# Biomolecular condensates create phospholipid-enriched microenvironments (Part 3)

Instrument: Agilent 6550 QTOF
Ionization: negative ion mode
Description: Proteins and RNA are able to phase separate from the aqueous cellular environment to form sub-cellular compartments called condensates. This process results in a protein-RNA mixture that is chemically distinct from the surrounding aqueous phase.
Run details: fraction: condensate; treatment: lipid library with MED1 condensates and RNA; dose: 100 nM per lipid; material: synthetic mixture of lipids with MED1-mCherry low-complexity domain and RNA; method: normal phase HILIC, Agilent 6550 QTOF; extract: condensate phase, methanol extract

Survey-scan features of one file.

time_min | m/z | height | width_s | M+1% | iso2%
2.77 | 103.004 | 5.0e4 | 13 | - | -
2.78 | 605.155 | 2.8e5 | 9 | 25 | -
2.78 | 138.020 | 9.3e4 | 26 | - | -
2.80 | 234.005 | 1.8e5 | 81 | - | -
2.80 | 190.966 | 4.9e4 | 14 | - | -
2.81 | 326.031 | 3.1e5 | 63 | 20 | -
2.81 | 282.039 | 4.0e4 | 55 | - | -
2.83 | 199.048 | 6.7e4 | 18 | - | -
2.83 | 190.016 | 5.9e4 | 70 | - | -
2.88 | 424.063 | 7.2e4 | 20 | - | -
2.91 | 535.060 | 4.3e4 | 12 | - | -
2.93 | 213.010 | 4.1e4 | 33 | - | -
2.95 | 242.976 | 4.0e4 | 12 | - | -
2.96 | 109.992 | 7.4e5 | 16 | - | -
2.98 | 402.083 | 2.9e6 | 18 | 14 | 6
2.98 | 1033.988 | 3.4e5 | 186 | 23 | -
2.98 | 80.965 | 9.1e4 | 17 | - | -
2.98 | 44.997 | 4.8e4 | 22 | - | -
3.06 | 639.084 | 4.4e4 | 12 | - | -
3.06 | 346.997 | 4.1e4 | 7 | - | -
3.08 | 414.080 | 4.4e4 | 25 | - | -
3.13 | 391.009 | 4.0e5 | 307 | 22 | 8
3.13 | 105.019 | 1.4e5 | 15 | - | -
3.23 | 61.988 | 6.0e4 | 177 | - | -
3.23 | 155.001 | 4.2e4 | 66 | - | -
3.29 | 384.977 | 1.5e5 | 23 | - | -
3.31 | 168.983 | 9.2e4 | 11 | - | -
3.39 | 194.996 | 1.5e5 | 10 | - | -
3.44 | 315.041 | 1.7e5 | 156 | - | -
3.49 | 135.030 | 9.3e4 | 11 | - | -
3.49 | 162.983 | 4.8e4 | 238 | - | -
3.56 | 68.996 | 6.1e4 | 408 | - | -
3.62 | 232.980 | 9.1e4 | 15 | - | -
3.64 | 94.991 | 4.3e5 | 14 | - | -
3.76 | 102.020 | 6.3e4 | 13 | - | -
3.79 | 125.002 | 1.7e6 | 13 | 2 | -
3.97 | 112.986 | 2.8e5 | 416 | - | -
3.97 | 289.275 | 6.0e4 | 13 | - | -
3.99 | 152.987 | 5.9e5 | 37 | 5 | -
4.01 | 445.074 | 4.9e4 | 35 | - | -
4.04 | 112.938 | 1.9e5 | 27 | - | -
4.12 | 405.026 | 4.6e4 | 28 | - | -
4.19 | 289.282 | 6.1e4 | 9 | - | -
4.47 | 247.093 | 9.2e4 | 321 | - | -
4.47 | 195.051 | 4.3e4 | 7 | - | -
4.55 | 292.087 | 4.0e6 | 317 | - | -
4.63 | 291.086 | 2.3e7 | 329 | - | -
4.63 | 273.073 | 7.0e4 | 325 | - | -
4.67 | 293.089 | 6.7e5 | 323 | - | -
4.67 | 292.155 | 2.5e5 | 258 | - | -
4.67 | 116.929 | 1.2e5 | 144 | - | -
4.68 | 145.039 | 1.0e6 | 167 | - | -
4.73 | 145.540 | 1.1e5 | 186 | - | -
4.77 | 294.091 | 6.4e4 | 308 | - | -
4.80 | 123.044 | 1.6e5 | 185 | - | -
4.96 | 138.972 | 8.8e4 | 36 | - | -
5.15 | 289.272 | 4.9e4 | 7 | - | -
5.26 | 289.276 | 4.9e4 | 12 | - | -
5.34 | 1034.629 | 4.2e4 | 22 | 53 | -
5.38 | 742.538 | 5.1e4 | 22 | 47 | -
5.41 | 714.507 | 6.3e4 | 23 | 47 | -
5.41 | 1006.597 | 4.4e4 | 25 | - | -
5.45 | 1008.611 | 4.5e4 | 28 | 54 | -
5.46 | 138.984 | 4.3e4 | 21 | - | -
5.48 | 716.522 | 6.2e4 | 22 | 45 | -
5.49 | 688.491 | 9.1e4 | 20 | 42 | -
5.49 | 980.581 | 6.1e4 | 22 | 52 | -
5.56 | 152.987 | 7.2e5 | 19 | 4 | -
5.56 | 445.076 | 7.2e4 | 18 | - | -
5.56 | 182.996 | 4.1e4 | 25 | - | -
5.61 | 289.275 | 4.5e4 | 14 | - | -
5.63 | 170.082 | 4.0e4 | 161 | - | -
5.68 | 112.937 | 9.0e4 | 73 | - | -
6.07 | 94.981 | 4.1e4 | 26 | - | -
6.11 | 138.972 | 1.5e5 | 19 | - | -
6.24 | 289.271 | 4.5e4 | 16 | - | -
6.27 | 144.995 | 5.1e4 | 201 | - | -
6.35 | 241.109 | 4.8e4 | 294 | - | -
6.37 | 208.065 | 6.3e4 | 8 | - | -
6.40 | 289.278 | 4.4e4 | 19 | - | -
6.57 | 289.284 | 4.6e4 | 11 | - | -
6.87 | 606.158 | 7.6e4 | 140 | - | -
6.97 | 605.156 | 3.1e5 | 141 | - | -
7.03 | 389.049 | 7.2e4 | 84 | - | -
7.15 | 335.048 | 1.1e6 | 17 | 11 | 2
7.17 | 315.041 | 3.2e5 | 66 | 12 | -
7.17 | 161.021 | 2.5e5 | 18 | - | -
7.23 | 289.270 | 4.4e4 | 13 | - | -
7.40 | 184.995 | 5.1e4 | 16 | - | -
7.40 | 147.030 | 4.5e4 | 11 | - | -
7.41 | 368.984 | 6.9e4 | 16 | - | -
7.51 | 127.076 | 4.0e4 | 13 | - | -
7.53 | 171.067 | 3.3e5 | 14 | 10 | -
7.59 | 919.228 | 6.2e4 | 54 | 38 | -
7.59 | 551.066 | 4.3e4 | 11 | - | -
7.68 | 187.063 | 5.6e4 | 17 | - | -
7.73 | 333.039 | 5.6e4 | 109 | - | -
7.74 | 351.050 | 2.0e5 | 115 | - | -
7.76 | 369.060 | 1.6e5 | 113 | 18 | -
7.76 | 522.034 | 4.3e4 | 9 | - | -
7.86 | 627.137 | 4.0e4 | 63 | - | -
7.88 | 192.088 | 1.3e5 | 9 | - | -
7.91 | 216.985 | 2.5e5 | 12 | - | -
7.91 | 135.013 | 4.8e4 | 12 | - | -
7.98 | 117.020 | 1.3e5 | 9 | - | -
7.98 | 161.044 | 4.2e4 | 12 | - | -
7.99 | 373.009 | 7.1e4 | 19 | - | -
8.01 | 170.082 | 6.0e4 | 39 | - | -
8.06 | 160.026 | 6.2e5 | 15 | - | -
8.06 | 174.041 | 4.7e5 | 12 | 8 | -
8.06 | 313.065 | 2.0e5 | 73 | - | -
8.07 | 116.035 | 4.5e4 | 16 | - | -
8.09 | 171.067 | 4.3e5 | 33 | 9 | -
8.09 | 127.076 | 5.7e4 | 29 | - | -
8.19 | 255.233 | 2.1e5 | 284 | - | -
8.21 | 133.015 | 5.5e6 | 13 | 4 | 1
8.21 | 115.004 | 2.2e5 | 14 | 6 | -
8.22 | 314.967 | 4.8e4 | 11 | - | -
8.24 | 236.989 | 1.6e5 | 17 | 12 | 9
8.26 | 235.992 | 4.2e4 | 17 | - | -
8.27 | 225.008 | 4.8e4 | 10 | - | -
8.29 | 283.264 | 2.0e5 | 303 | - | -
8.31 | 210.992 | 6.3e4 | 10 | - | -
8.32 | 88.988 | 2.4e5 | 13 | - | -
8.32 | 272.089 | 2.0e5 | 10 | - | -
8.32 | 147.030 | 6.5e4 | 8 | - | -
8.32 | 288.950 | 6.3e4 | 11 | - | -
8.34 | 319.115 | 2.4e5 | 11 | 13 | -
8.34 | 176.057 | 8.8e4 | 9 | - | -
8.37 | 190.036 | 9.8e5 | 7 | 7 | 1
8.37 | 389.005 | 3.5e5 | 7 | - | -
8.44 | 389.051 | 2.7e6 | 16 | 11 | 6
8.44 | 117.020 | 1.1e5 | 42 | - | -
8.44 | 288.003 | 6.2e4 | 9 | 21 | -
8.46 | 467.027 | 6.7e4 | 15 | 23 | -
8.46 | 449.017 | 4.6e4 | 17 | 25 | -
8.46 | 370.055 | 4.2e4 | 13 | - | -
8.51 | 233.155 | 2.0e5 | 195 | 18 | -
8.51 | 193.087 | 3.9e4 | 157 | - | -
8.52 | 194.927 | 4.0e5 | 12 | - | -
8.54 | 196.976 | 3.6e5 | 9 | 6 | 5
8.54 | 210.992 | 9.3e4 | 9 | 9 | -
8.54 | 216.910 | 4.0e4 | 18 | - | -
8.55 | 96.960 | 3.6e6 | 48 | - | -
8.55 | 175.938 | 1.5e5 | 49 | - | -
8.57 | 174.938 | 2.6e6 | 48 | - | -
8.57 | 176.935 | 2.1e5 | 49 | - | -
8.57 | 178.072 | 1.3e5 | 13 | 12 | -
8.57 | 284.268 | 4.3e4 | 273 | 14 | -
8.59 | 98.957 | 1.4e5 | 49 | - | -
8.59 | 329.029 | 8.9e4 | 11 | - | -
8.60 | 59.014 | 1.5e6 | 241 | - | -
8.60 | 227.202 | 6.5e4 | 282 | - | -
8.60 | 231.062 | 3.9e4 | 11 | - | -
8.62 | 223.134 | 2.5e5 | 161 | - | -
8.62 | 292.946 | 1.2e5 | 86 | 18 | -
8.62 | 239.129 | 5.7e4 | 135 | - | -
8.62 | 269.248 | 4.9e4 | 135 | - | -
8.62 | 99.009 | 4.3e4 | 156 | - | -
8.72 | 360.036 | 3.8e6 | 12 | 10 | 6
8.72 | 438.013 | 1.1e5 | 14 | 21 | 14
8.72 | 420.002 | 8.8e4 | 13 | 20 | 15
8.74 | 187.072 | 5.3e4 | 16 | - | -
8.75 | 249.025 | 1.9e5 | 10 | 12 | 4
8.75 | 361.994 | 1.5e5 | 13 | 23 | 7
8.77 | 262.069 | 6.4e6 | 14 | 8 | 2
8.77 | 218.078 | 2.4e5 | 15 | 9 | -
8.77 | 322.034 | 6.7e4 | 15 | - | -
8.79 | 340.045 | 7.5e4 | 15 | 20 | -
8.82 | 680.450 | 5.1e4 | 12 | 38 | -
8.87 | 132.031 | 4.6e5 | 15 | - | -
8.87 | 115.921 | 1.0e5 | 179 | - | -
8.87 | 379.252 | 4.1e4 | 100 | - | -
8.90 | 203.067 | 8.6e4 | 14 | - | -
8.95 | 130.945 | 6.5e4 | 179 | - | -
8.95 | 252.015 | 5.8e4 | 66 | - | -
8.98 | 352.997 | 4.0e5 | 12 | 15 | 56
8.98 | 356.993 | 1.4e5 | 11 | - | -
8.98 | 229.046 | 5.4e4 | 9 | - | -
8.98 | 131.035 | 5.4e4 | 66 | - | -
9.00 | 270.925 | 7.8e4 | 53 | 13 | -
9.00 | 185.082 | 6.3e4 | 103 | - | -
9.02 | 254.911 | 4.5e4 | 52 | - | -
9.03 | 389.006 | 1.8e5 | 24 | 15 | -
9.07 | 252.915 | 3.0e5 | 52 | - | -
9.10 | 173.996 | 8.8e4 | 13 | 19 | -
9.12 | 347.004 | 1.4e6 | 11 | 17 | 39
9.12 | 172.999 | 2.0e5 | 13 | 14 | -
9.12 | 194.907 | 1.3e5 | 44 | - | -
9.12 | 350.998 | 8.4e4 | 12 | - | -
9.12 | 695.013 | 6.2e4 | 9 | 35 | 82
9.12 | 639.092 | 4.5e4 | 9 | 26 | 45
9.13 | 368.988 | 9.4e4 | 14 | - | -
9.15 | 335.048 | 4.9e5 | 25 | - | -
9.17 | 315.042 | 4.4e5 | 26 | 14 | -
9.17 | 344.040 | 5.1e4 | 65 | - | -
9.17 | 288.889 | 3.9e4 | 23 | - | -
9.18 | 340.001 | 1.9e5 | 20 | 25 | -
9.18 | 343.995 | 1.7e5 | 24 | 18 | -
9.18 | 542.950 | 7.9e4 | 15 | 22 | 48
